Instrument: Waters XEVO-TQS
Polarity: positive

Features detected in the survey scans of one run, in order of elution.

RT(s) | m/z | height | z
1091 | 210.215 | 4.2e6 | -
1091 | 153.056 | 4.0e6 | -
1091 | 353.786 | 3.6e6 | -
1091 | 139.230 | 3.5e6 | -
1094 | 279.920 | 4.5e6 | -
1094 | 148.895 | 4.4e6 | -
1094 | 152.864 | 4.2e6 | -
1094 | 171.042 | 4.0e6 | -
1094 | 167.074 | 4.0e6 | -
1094 | 294.898 | 3.5e6 | -
1094 | 239.211 | 3.4e6 | -
1094 | 346.361 | 3.4e6 | -
1094 | 276.208 | 3.0e6 | -
1097 | 191.077 | 4.4e6 | -
1097 | 200.870 | 4.1e6 | -
1097 | 153.888 | 3.7e6 | -
1097 | 148.831 | 3.5e6 | -
1100 | 246.700 | 4.0e6 | -
1100 | 137.950 | 3.8e6 | -
1100 | 167.970 | 3.6e6 | -
1100 | 59.860 | 3.5e6 | -
1103 | 164.961 | 4.3e6 | -
1103 | 224.041 | 4.1e6 | -
1103 | 185.060 | 3.6e6 | -
1103 | 346.937 | 3.2e6 | -
1106 | 136.478 | 4.2e6 | -
1106 | 170.978 | 4.2e6 | -
1106 | 238.955 | 4.1e6 | -
1106 | 151.712 | 4.1e6 | -
1106 | 124.572 | 3.9e6 | -
1106 | 97.881 | 3.9e6 | -
1106 | 294.834 | 3.8e6 | -
1106 | 98.137 | 3.6e6 | -
1110 | 167.842 | 4.6e6 | -
1110 | 166.242 | 4.0e6 | -
1110 | 305.268 | 3.8e6 | -
1113 | 182.308 | 4.8e6 | -
1113 | 166.690 | 4.7e6 | -
1113 | 153.120 | 4.4e6 | -
1113 | 209.767 | 4.4e6 | -
1113 | 153.184 | 4.3e6 | -
1113 | 364.219 | 4.0e6 | -
1113 | 118.107 | 4.0e6 | -
1113 | 334.071 | 3.4e6 | -
1116 | 154.592 | 4.7e6 | -
1116 | 354.042 | 4.5e6 | -
1116 | 155.296 | 3.8e6 | -
1116 | 60.052 | 3.7e6 | -
1116 | 278.512 | 3.6e6 | -
1116 | 179.043 | 3.4e6 | -
1119 | 360.699 | 4.4e6 | -
1119 | 227.049 | 4.0e6 | -
1119 | 304.627 | 4.0e6 | -
1122 | 146.015 | 4.5e6 | -
1122 | 182.692 | 4.4e6 | -
1122 | 185.124 | 4.1e6 | -
1122 | 223.849 | 4.0e6 | -
1122 | 202.278 | 3.8e6 | -
1122 | 163.169 | 3.7e6 | -
1125 | 238.891 | 4.7e6 | -
1125 | 224.105 | 4.4e6 | -
1125 | 353.786 | 4.3e6 | -
1125 | 191.013 | 4.0e6 | -
1125 | 226.985 | 3.9e6 | -
1129 | 334.135 | 4.5e6 | -
1129 | 337.848 | 4.3e6 | -
1129 | 227.946 | 4.2e6 | -
1129 | 337.976 | 4.1e6 | -
1129 | 338.232 | 4.1e6 | -
1129 | 148.767 | 3.8e6 | -
1129 | 194.853 | 3.7e6 | -
1129 | 295.090 | 3.4e6 | -
1132 | 190.949 | 4.6e6 | -
1132 | 206.951 | 4.5e6 | -
1132 | 276.144 | 4.4e6 | -
1132 | 354.170 | 4.4e6 | -
1132 | 195.173 | 3.8e6 | -
1135 | 338.168 | 4.9e6 | -
1135 | 209.831 | 4.3e6 | -
1135 | 162.785 | 3.8e6 | -
1138 | 337.912 | 4.1e6 | -
1138 | 136.478 | 4.0e6 | -
1138 | 179.107 | 3.8e6 | -
1138 | 228.074 | 3.7e6 | -
1138 | 158.240 | 3.6e6 | -
1141 | 305.268 | 4.1e6 | -
1141 | 183.908 | 3.6e6 | -
1144 | 149.087 | 4.6e6 | -
1144 | 227.882 | 4.2e6 | -
1144 | 353.850 | 4.1e6 | -
1144 | 201.702 | 4.0e6 | -
1144 | 118.171 | 3.9e6 | -
1144 | 182.628 | 3.8e6 | -
1144 | 311.476 | 3.7e6 | -
1148 | 227.177 | 4.5e6 | -
1148 | 179.171 | 4.5e6 | -
1148 | 167.970 | 4.4e6 | -
1148 | 368.060 | 4.3e6 | -
1148 | 126.236 | 4.3e6 | -
1151 | 151.968 | 4.8e6 | -
